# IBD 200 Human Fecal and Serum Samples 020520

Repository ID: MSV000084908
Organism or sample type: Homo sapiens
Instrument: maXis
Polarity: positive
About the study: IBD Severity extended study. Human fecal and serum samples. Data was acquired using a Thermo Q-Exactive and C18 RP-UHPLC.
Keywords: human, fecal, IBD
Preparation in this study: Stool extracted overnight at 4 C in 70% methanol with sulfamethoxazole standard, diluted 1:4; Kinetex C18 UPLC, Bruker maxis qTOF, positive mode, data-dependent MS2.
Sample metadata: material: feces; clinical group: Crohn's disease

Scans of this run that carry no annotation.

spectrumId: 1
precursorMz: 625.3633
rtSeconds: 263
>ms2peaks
[623.032,2764]  [622.029,10000]  [594.337,587]  [593.333,1160]  [592.325,203]
[591.317,318]  [558.021,414]  [541.007,269]  [540.007,1190]  [499.267,352]
[477.990,619]  [475.996,379]  [469.253,671]  [468.250,2300]  [467.236,502]
[466.235,1122]  [455.986,311]  [393.973,240]  [373.176,508]  [344.176,726]
[343.167,254]  [301.156,214]

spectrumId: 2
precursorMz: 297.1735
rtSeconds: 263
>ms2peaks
[295.148,1267]  [287.159,422]  [286.161,2473]  [285.160,10000]  [284.151,923]
[283.149,2362]  [272.152,856]  [271.144,2190]  [270.142,989]  [269.128,717]
[266.133,500]  [238.085,400]  [237.109,439]  [227.151,439]  [226.146,756]
[225.139,1473]  [218.057,406]  [212.132,1251]  [211.124,2007]  [181.107,806]
[180.101,1473]  [179.093,656]  [166.083,745]  [165.075,522]  [164.072,5146]
[136.077,1061]  [127.093,706]  [126.091,4607]  [125.082,2173]  [124.076,5376]
[121.087,395]  [110.059,3130]  [109.065,395]  [96.080,945]  [84.090,1034]
[83.086,3352]

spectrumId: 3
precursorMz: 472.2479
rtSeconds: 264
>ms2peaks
[348.162,381]  [347.160,1731]  [346.143,206]  [345.145,801]  [304.172,341]
[303.170,1141]  [181.107,828]  [180.103,10000]  [179.094,269]  [168.102,202]
[168.066,619]  [138.093,217]  [124.077,800]  [123.042,279]  [120.083,209]
[108.044,216]

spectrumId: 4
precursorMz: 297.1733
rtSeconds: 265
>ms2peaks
[295.116,844]  [289.170,646]  [287.167,709]  [286.163,1864]  [285.160,10000]
[283.140,1625]  [272.145,1166]  [271.143,1864]  [270.139,2042]  [269.131,709]
[265.135,1510]  [238.088,646]  [229.077,886]  [226.144,1156]  [225.140,2167]
[213.137,802]  [212.130,1438]  [211.126,1333]  [180.104,1843]  [178.085,646]
[164.072,3042]  [163.081,719]  [161.095,802]  [138.092,667]  [136.074,1969]
[132.080,875]  [126.091,6792]  [125.084,3428]  [124.076,5356]  [123.079,709]
[121.091,1177]  [120.083,1323]  [110.061,1771]  [106.065,833]  [96.080,2052]
[83.086,4937]

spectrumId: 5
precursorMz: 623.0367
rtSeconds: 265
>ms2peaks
[623.032,10000]  [594.339,708]  [593.333,2736]  [591.318,453]  [558.016,2064]
[541.008,683]  [540.007,6660]  [499.263,388]  [477.990,2323]  [475.994,1420]
[469.256,734]  [468.251,3112]  [467.240,673]  [466.235,2052]  [455.990,878]
[415.972,520]  [413.976,404]  [393.971,1188]  [373.178,827]  [344.174,925]
[343.164,352]  [331.957,590]  [301.152,391]

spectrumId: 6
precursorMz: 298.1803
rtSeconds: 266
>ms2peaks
[286.164,2109]  [285.162,7207]  [283.134,2057]  [271.149,2786]  [238.086,1171]
[225.139,1498]  [212.130,612]  [211.127,622]  [185.025,633]  [180.102,2605]
[166.086,2900]  [164.073,1234]  [162.092,654]  [152.071,1224]  [136.079,654]
[134.097,865]  [126.092,10000]  [125.083,2710]  [124.077,1909]  [110.062,1182]
[93.071,728]  [83.086,2974]

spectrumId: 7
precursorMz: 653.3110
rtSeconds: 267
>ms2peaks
[651.353,806]  [650.325,529]  [618.335,3513]  [617.331,10000]  [615.312,1165]
[595.346,923]  [573.341,636]  [508.211,1326]  [498.263,905]  [495.235,609]
[494.251,609]  [493.246,2321]  [492.250,4856]  [466.186,547]  [464.219,995]
[448.298,583]  [415.122,627]  [368.167,573]  [367.162,1066]  [360.187,511]
[345.187,1147]  [345.148,1174]  [344.120,555]  [327.168,1165]  [315.164,1685]
[313.146,555]  [305.190,815]  [301.156,1451]  [202.086,2357]  [190.085,547]
[180.102,3037]  [168.106,529]  [126.091,798]  [97.066,529]

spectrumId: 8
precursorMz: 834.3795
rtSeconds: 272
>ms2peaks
[834.380,287]  [832.353,270]  [532.195,432]  [531.203,818]  [530.196,3042]
[306.187,388]  [305.186,3408]  [304.176,296]  [303.170,4316]  [181.107,1130]
[180.102,10000]

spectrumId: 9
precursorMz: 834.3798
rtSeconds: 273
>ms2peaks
[834.382,213]  [532.194,238]  [531.198,878]  [530.200,2627]  [306.192,500]
[305.187,2478]  [304.179,271]  [303.169,718]  [181.107,1105]  [180.103,10000]
[126.092,226]

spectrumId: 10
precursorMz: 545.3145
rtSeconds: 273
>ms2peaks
[545.313,1214]  [543.240,302]  [423.239,847]  [422.239,2251]  [421.236,10000]
[420.228,2047]  [407.219,563]  [406.211,1326]  [385.106,400]  [339.112,307]
[299.170,405]  [298.167,935]  [297.161,3335]  [272.146,679]  [271.145,1614]
[241.142,279]  [213.158,265]  [196.101,321]  [180.102,1382]  [166.087,456]
[148.076,321]  [133.100,312]

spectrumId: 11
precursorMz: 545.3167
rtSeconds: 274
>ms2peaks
[545.313,1178]  [543.301,205]  [485.240,219]  [423.241,562]  [422.240,3208]
[421.237,10000]  [420.277,246]  [420.227,3259]  [419.217,1089]  [418.213,294]
[408.218,377]  [407.214,572]  [406.213,2184]  [405.205,493]  [335.095,226]
[304.174,233]  [301.159,226]  [299.170,428]  [298.167,2233]  [297.160,4202]
[296.149,205]  [273.168,222]  [272.146,887]  [271.145,3591]  [243.137,253]
[213.162,212]  [180.105,387]  [175.109,257]  [173.078,229]  [168.099,421]
[159.119,229]  [145.027,222]  [140.067,445]  [138.090,291]  [124.078,332]
[123.042,380]

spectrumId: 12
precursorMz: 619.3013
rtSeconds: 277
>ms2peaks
[617.294,220]  [602.015,216]  [558.016,3262]  [541.015,574]  [540.006,10000]
[478.990,508]  [477.990,3447]  [475.994,1516]  [457.984,428]  [456.996,239]
[455.985,1492]  [433.972,216]  [415.976,1059]  [413.983,790]  [395.963,250]
[393.971,1085]  [373.963,229]  [371.974,212]  [369.183,212]  [351.967,561]
[349.969,248]  [331.956,547]  [329.956,278]  [303.170,222]  [291.938,242]
[290.010,201]  [289.938,294]  [268.989,235]  [248.985,275]  [245.938,252]
[185.948,237]  [180.104,292]  [168.005,415]

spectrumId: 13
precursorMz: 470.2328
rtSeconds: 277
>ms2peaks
[348.111,222]  [347.150,661]  [347.109,1730]  [346.148,1650]  [345.145,10000]
[317.153,447]  [307.204,219]  [285.122,214]  [284.131,313]  [266.115,208]
[225.129,208]  [195.060,234]  [180.105,339]  [166.049,205]  [145.105,254]
[138.091,228]  [136.076,242]

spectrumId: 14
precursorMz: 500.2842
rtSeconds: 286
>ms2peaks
[500.281,9995]  [467.287,460]  [382.347,775]  [381.336,2656]  [380.333,10000]
[347.170,478]  [345.150,751]  [285.160,349]  [283.153,355]  [253.185,378]
[229.123,478]  [180.101,373]  [175.120,641]  [166.086,478]  [163.077,565]
[159.116,355]  [124.075,385]  [123.045,775]  [107.048,361]

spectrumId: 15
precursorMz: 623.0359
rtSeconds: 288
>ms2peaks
[623.032,10000]  [559.020,417]  [558.018,2098]  [541.007,825]  [540.007,7807]
[477.989,2161]  [475.993,1065]  [455.986,1003]  [415.973,870]  [413.978,942]
[393.968,1464]  [353.958,446]  [351.960,433]  [331.955,592]

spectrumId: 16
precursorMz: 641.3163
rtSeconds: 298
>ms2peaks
[507.310,623]  [498.229,639]  [433.169,450]  [429.172,829]  [393.206,466]
[392.189,505]  [349.158,647]  [348.165,1539]  [347.161,6021]  [343.163,537]
[303.169,1129]  [283.114,560]  [267.139,584]  [256.099,513]  [222.131,489]
[210.117,529]  [181.106,1658]  [180.102,10000]  [123.044,545]

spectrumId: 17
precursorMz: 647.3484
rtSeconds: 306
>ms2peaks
[645.356,562]  [610.319,502]  [526.289,831]  [525.282,1600]  [524.275,5190]
[523.256,718]  [522.254,2561]  [506.267,623]  [484.291,493]  [480.290,493]
[468.242,554]  [464.256,796]  [400.210,632]  [399.193,3079]  [361.214,3425]
[360.204,1306]  [359.196,4333]  [343.169,674]  [329.123,571]  [302.168,614]
[236.129,5664]  [235.118,1349]  [234.114,10000]  [217.049,744]  [192.103,2267]
[181.116,502]  [180.104,2051]  [166.086,1816]

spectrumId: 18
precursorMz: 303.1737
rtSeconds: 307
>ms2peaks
[303.173,521]  [287.140,564]  [244.154,1666]  [243.150,10000]  [230.142,3057]
[229.134,2023]  [228.126,1927]  [227.121,1987]  [226.123,1450]  [215.157,1597]
[215.117,5078]  [214.108,599]  [213.105,964]  [211.082,582]  [201.139,825]
[198.129,695]  [187.125,807]  [187.094,599]  [186.101,582]  [186.076,938]
[185.120,625]  [184.113,703]  [181.101,1146]  [172.113,651]  [170.069,616]
[166.087,764]  [164.114,781]  [148.076,1050]  [138.092,1510]  [132.080,521]
[124.075,1362]  [123.044,4192]  [120.081,929]  [112.075,720]  [106.066,599]
[93.068,573]

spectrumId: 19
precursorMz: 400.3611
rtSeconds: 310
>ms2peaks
[400.359,10000]  [398.342,1893]  [98.097,366]

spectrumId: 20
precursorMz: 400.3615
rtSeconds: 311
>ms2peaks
[400.358,10000]  [398.343,1153]  [98.097,296]

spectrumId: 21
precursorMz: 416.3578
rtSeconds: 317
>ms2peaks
[416.352,10000]  [400.351,510]  [399.351,765]  [398.344,1885]  [274.226,403]
[273.222,2603]  [256.214,391]  [255.212,1370]  [235.219,409]  [185.135,356]
[174.097,385]  [163.114,356]  [161.133,2312]  [159.117,474]  [147.119,688]
[137.096,415]  [123.081,457]  [123.044,385]  [119.085,445]  [109.100,421]
[105.071,931]

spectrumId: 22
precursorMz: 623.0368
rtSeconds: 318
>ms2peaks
[623.030,10000]  [558.018,3003]  [541.011,1382]  [540.008,8215]  [477.991,3176]
[475.992,1844]  [457.984,492]  [455.986,1651]  [415.976,1063]  [413.979,892]
[393.970,1502]  [373.967,466]  [351.962,714]  [331.952,883]  [291.938,499]
[289.944,409]

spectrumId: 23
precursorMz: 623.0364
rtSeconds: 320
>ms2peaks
[623.032,10000]  [558.016,2802]  [541.015,678]  [540.007,7842]  [478.988,465]
[477.991,2698]  [475.995,1638]  [457.986,485]  [455.990,1367]  [415.975,738]
[413.979,802]  [393.970,1453]  [351.961,615]  [291.938,456]  [289.944,370]

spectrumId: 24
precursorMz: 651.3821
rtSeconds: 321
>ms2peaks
[594.323,556]  [593.341,595]  [524.279,490]  [509.280,373]  [400.208,458]
[369.152,379]  [362.216,798]  [361.215,3152]  [360.198,1132]  [359.197,3335]
[303.169,497]  [301.152,432]  [238.108,471]  [237.134,981]  [236.129,6421]
[235.114,968]  [234.113,10000]  [218.115,798]  [218.076,445]  [216.104,373]
[196.096,517]  [192.104,1014]  [166.087,1125]  [147.114,392]  [124.081,497]
[80.949,471]

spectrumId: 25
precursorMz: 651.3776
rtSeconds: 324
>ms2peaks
[362.212,464]  [361.210,2751]  [359.192,1148]  [319.156,456]  [313.150,419]
[310.141,449]  [301.153,729]  [284.122,478]  [237.133,1472]  [236.131,10000]
[235.126,1104]  [234.115,3687]  [218.119,552]  [193.088,537]  [192.098,626]
[180.103,544]  [166.088,567]  [137.098,478]  [134.097,486]  [124.075,603]

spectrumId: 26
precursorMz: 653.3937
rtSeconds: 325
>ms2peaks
[650.383,598]  [407.291,454]  [362.221,492]  [361.213,1040]  [359.205,722]
[343.206,716]  [303.171,430]  [301.147,660]  [293.188,560]  [237.134,1799]
[236.130,10000]  [235.120,1089]  [234.113,2622]  [166.086,604]

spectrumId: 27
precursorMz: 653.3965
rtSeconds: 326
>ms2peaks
[595.351,278]  [362.211,685]  [361.213,3247]  [360.205,245]  [359.198,1176]
[301.151,239]  [293.188,266]  [237.133,1616]  [236.129,10000]  [235.114,383]
[234.113,4302]  [194.120,318]  [180.102,245]  [176.107,340]  [134.098,511]

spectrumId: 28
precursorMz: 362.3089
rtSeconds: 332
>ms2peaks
[362.309,2925]  [271.247,736]  [270.242,3972]  [140.062,391]  [92.059,822]
[91.055,10000]  [68.061,391]

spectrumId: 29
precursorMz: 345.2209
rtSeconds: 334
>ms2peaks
[345.220,1064]  [286.194,658]  [285.198,10000]  [284.202,3813]  [256.267,820]
[256.206,622]  [219.078,2074]  [217.064,920]  [216.068,1100]  [206.070,893]
[205.058,622]  [202.084,1082]  [201.100,1344]  [200.095,839]  [199.089,1470]
[198.090,1307]  [188.070,622]  [187.087,901]  [186.076,884]  [185.085,1028]
[184.077,3994]  [175.087,604]  [173.073,667]  [173.044,983]  [172.067,731]
[172.038,1416]  [170.063,640]  [161.074,1055]  [160.063,1316]  [159.125,613]
[158.061,947]  [157.084,712]  [147.057,2832]  [146.062,4780]  [123.056,739]
[91.055,992]

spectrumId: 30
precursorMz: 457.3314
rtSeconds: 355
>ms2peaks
[457.331,1150]  [435.260,388]  [415.282,824]  [414.270,4719]  [413.267,10000]
[209.081,374]  [190.168,393]  [185.133,340]  [145.101,551]  [137.096,355]
[137.058,436]  [135.114,302]  [135.079,359]  [123.041,383]  [121.101,273]

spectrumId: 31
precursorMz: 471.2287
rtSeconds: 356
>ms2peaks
[447.242,762]  [437.263,331]  [436.254,2031]  [435.249,10000]  [429.237,530]
[426.211,281]  [414.276,322]  [413.265,3340]  [392.756,258]  [305.184,276]
[285.185,272]  [251.183,276]  [219.137,390]  [197.078,408]  [193.086,354]
[157.017,313]  [149.133,258]  [145.102,331]  [137.057,304]  [123.041,607]
[109.100,317]  [82.945,345]

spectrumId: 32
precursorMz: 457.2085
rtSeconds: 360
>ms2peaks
[414.269,3562]  [413.269,10000]  [339.286,574]  [277.212,519]  [253.106,683]
[223.094,692]  [179.073,747]  [161.135,674]  [149.095,720]  [137.058,683]
[123.043,2095]

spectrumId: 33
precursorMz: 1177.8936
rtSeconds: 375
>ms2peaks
[788.603,263]  [787.601,1545]  [786.595,5391]  [785.591,10000]  [768.591,629]
[767.578,898]  [394.306,425]  [393.303,574]  [377.305,204]  [376.295,1074]
[375.291,4080]  [359.288,500]  [358.286,1932]  [357.280,7876]  [339.268,390]

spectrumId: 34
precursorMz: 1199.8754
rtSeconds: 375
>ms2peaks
[810.580,285]  [809.578,1318]  [808.576,5010]  [807.574,10000]  [433.293,872]
[417.286,283]  [416.285,2054]  [415.282,7983]

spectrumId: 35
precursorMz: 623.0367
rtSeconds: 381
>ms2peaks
[623.031,10000]  [559.015,387]  [558.016,2190]  [541.008,974]  [540.006,8681]
[477.992,2565]  [475.997,1505]  [457.986,357]  [455.987,841]  [416.955,378]
[415.972,1033]  [413.982,642]  [393.970,1212]  [352.950,369]  [351.962,577]
[331.956,687]  [290.929,357]  [289.941,380]  [125.993,403]

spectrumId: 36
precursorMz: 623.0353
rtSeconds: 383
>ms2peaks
[623.031,10000]  [558.016,2642]  [541.014,935]  [540.005,8275]  [477.989,3757]
[475.994,1559]  [457.985,423]  [455.987,1653]  [415.974,720]  [413.974,595]
[393.971,1602]  [373.961,365]  [353.954,364]  [351.958,538]  [331.956,818]
[329.959,365]  [290.928,364]  [289.946,458]

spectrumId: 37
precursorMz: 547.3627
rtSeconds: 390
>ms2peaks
[547.363,10000]  [545.347,6079]  [544.306,971]  [543.332,1810]  [543.281,685]
[542.325,831]  [529.345,1181]  [527.332,978]  [513.350,713]  [497.366,992]
[494.331,916]  [489.250,1104]  [371.260,901]  [365.188,1076]  [347.184,797]
[337.133,797]  [251.126,1035]  [239.089,999]  [237.110,895]  [227.146,678]
[223.169,797]  [223.098,1132]  [221.120,895]  [211.098,748]  [209.078,1313]
[205.086,699]  [197.079,1893]  [137.096,916]  [137.056,1237]  [123.081,1111]
[123.043,2131]  [111.083,782]  [95.086,2152]  [89.059,887]  [83.084,895]
[80.949,2795]

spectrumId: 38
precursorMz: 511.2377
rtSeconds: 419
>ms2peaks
[511.233,10000]  [493.244,392]  [452.219,1192]  [264.134,349]  [253.103,349]
[193.084,306]  [137.056,360]  [123.047,457]

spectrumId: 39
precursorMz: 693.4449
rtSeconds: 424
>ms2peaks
[693.443,10000]  [635.434,587]  [253.143,353]  [216.922,384]  [164.085,353]
[123.043,341]

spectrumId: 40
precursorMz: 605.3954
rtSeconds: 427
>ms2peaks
[605.387,10000]  [603.426,486]  [588.429,364]  [547.391,346]  [364.190,431]
[291.157,583]  [217.051,382]  [200.949,358]  [123.043,425]
